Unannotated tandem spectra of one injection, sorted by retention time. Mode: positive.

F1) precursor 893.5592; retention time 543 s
#ProductMz,Int.
539.2405,999
540.2424,406
541.2245,108
615.2581,358
616.2584,137
893.5587,483

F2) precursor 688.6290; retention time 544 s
#ProductMz,Int.
104.0336,67
652.4064,147
653.4193,87
654.4017,128
685.4357,296
685.5714,127
686.4360,156
686.5049,86
686.6044,216
688.6276,999

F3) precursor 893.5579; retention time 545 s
#ProductMz,Int.
539.2398,999
540.2428,320
541.2230,103
542.2247,42
583.2303,41
614.2498,42
615.2563,245
616.2596,138
893.5582,386

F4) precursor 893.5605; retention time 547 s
#ProductMz,Int.
539.2399,999
540.2425,354
541.2217,131
542.2236,46
583.2303,42
615.2578,370
616.2592,113
617.2519,42
893.5588,544

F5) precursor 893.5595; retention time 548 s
#ProductMz,Int.
539.2388,999
540.2421,390
541.2259,109
542.2218,48
583.2289,50
614.2509,62
615.2565,427
616.2606,177
617.2673,60
893.5562,524

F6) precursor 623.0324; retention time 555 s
#ProductMz,Int.
393.9632,210
413.9712,130
415.9656,119
455.9828,158
475.9911,177
477.9859,315
540.0044,905
541.0067,113
558.0150,321
623.0298,999

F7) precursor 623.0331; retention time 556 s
#ProductMz,Int.
331.9450,113
393.9635,189
413.9713,119
415.9666,123
455.9838,175
475.9900,182
477.9862,323
540.0033,828
558.0157,303
623.0328,999

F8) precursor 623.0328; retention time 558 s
#ProductMz,Int.
331.9456,102
393.9640,178
413.9701,130
415.9669,118
455.9826,171
475.9904,191
477.9855,346
540.0035,848
558.0139,243
623.0314,999

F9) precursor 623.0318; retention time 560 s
#ProductMz,Int.
331.9444,90
393.9653,175
413.9717,130
415.9666,96
455.9838,157
475.9895,177
477.9865,276
540.0039,865
558.0153,309
623.0317,999

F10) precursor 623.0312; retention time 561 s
#ProductMz,Int.
331.9454,106
393.9645,198
413.9705,116
415.9671,118
455.9832,165
475.9899,204
477.9851,291
540.0035,828
558.0154,273
623.0316,999

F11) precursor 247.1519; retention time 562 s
#ProductMz,Int.
83.0285,57
107.0311,65
124.0605,999
148.0641,225
165.0909,101
189.0934,43

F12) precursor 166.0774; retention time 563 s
#ProductMz,Int.
83.0296,103
107.0320,143
123.0647,100
124.0609,999
125.0612,105
148.0630,79
166.0748,48

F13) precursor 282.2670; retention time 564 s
#ProductMz,Int.
81.0383,73
83.0537,89
109.0734,153
111.0935,72
137.1077,79
184.1846,78
238.2367,127
240.2532,999
241.2584,214
282.2644,270

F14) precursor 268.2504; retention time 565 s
#ProductMz,Int.
69.0346,74
128.1168,84
158.1689,164
173.0604,71
186.2036,345
224.2187,147
226.0965,72
226.2373,999
227.2374,129
268.2508,166

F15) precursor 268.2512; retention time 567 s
#ProductMz,Int.
113.9148,89
128.1193,66
142.1364,68
186.2035,637
224.2214,86
226.2369,999
227.2438,181
268.2498,168

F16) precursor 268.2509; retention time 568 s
#ProductMz,Int.
83.0539,110
95.0572,100
97.0691,108
100.0819,87
172.0659,72
184.1880,130
186.2013,429
224.2206,119
226.2376,999
227.2314,79

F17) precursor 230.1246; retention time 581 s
#ProductMz,Int.
107.0322,401
118.9417,235
119.9495,79
124.0612,744
125.0649,83
128.9368,100
148.0634,203
149.0589,285
189.0954,83
230.1236,999

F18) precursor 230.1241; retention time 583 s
#ProductMz,Int.
107.0322,440
118.9407,93
120.9402,74
124.0610,606
128.9371,91
148.0627,286
149.0602,279
150.9322,142
189.0944,115
230.1242,999

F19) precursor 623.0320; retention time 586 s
#ProductMz,Int.
331.9440,119
393.9648,189
413.9713,132
415.9673,121
455.9839,176
475.9909,202
477.9857,342
540.0045,888
558.0156,312
623.0320,999

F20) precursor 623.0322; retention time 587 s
#ProductMz,Int.
331.9438,106
393.9649,213
413.9714,134
415.9674,114
455.9830,177
475.9902,200
477.9858,332
540.0040,862
558.0149,275
623.0319,999

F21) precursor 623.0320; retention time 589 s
#ProductMz,Int.
331.9446,122
393.9643,229
413.9708,128
415.9669,132
455.9835,175
475.9907,198
477.9856,342
540.0038,886
558.0152,298
623.0313,999

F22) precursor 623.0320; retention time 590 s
#ProductMz,Int.
331.9449,113
393.9637,204
413.9715,135
415.9672,125
455.9839,177
475.9909,209
477.9857,356
540.0043,940
558.0161,305
623.0321,999

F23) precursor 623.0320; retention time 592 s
#ProductMz,Int.
331.9440,98
393.9646,191
413.9709,131
415.9667,116
455.9835,174
475.9901,206
477.9857,350
540.0042,895
558.0154,295
623.0323,999

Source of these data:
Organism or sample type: Moorena bouillonii
Mass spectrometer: impact HD
Study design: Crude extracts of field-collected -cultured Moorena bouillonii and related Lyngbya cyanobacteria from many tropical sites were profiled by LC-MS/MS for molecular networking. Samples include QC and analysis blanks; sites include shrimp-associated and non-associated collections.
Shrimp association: shrimp
Latitude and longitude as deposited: 13.60 N, 144.84 E
Setting: Guam
Extract: dichloromethane-methanol (2:1)
Material: cyanobacterial biomass
Title: Moorena bouillonii extracts
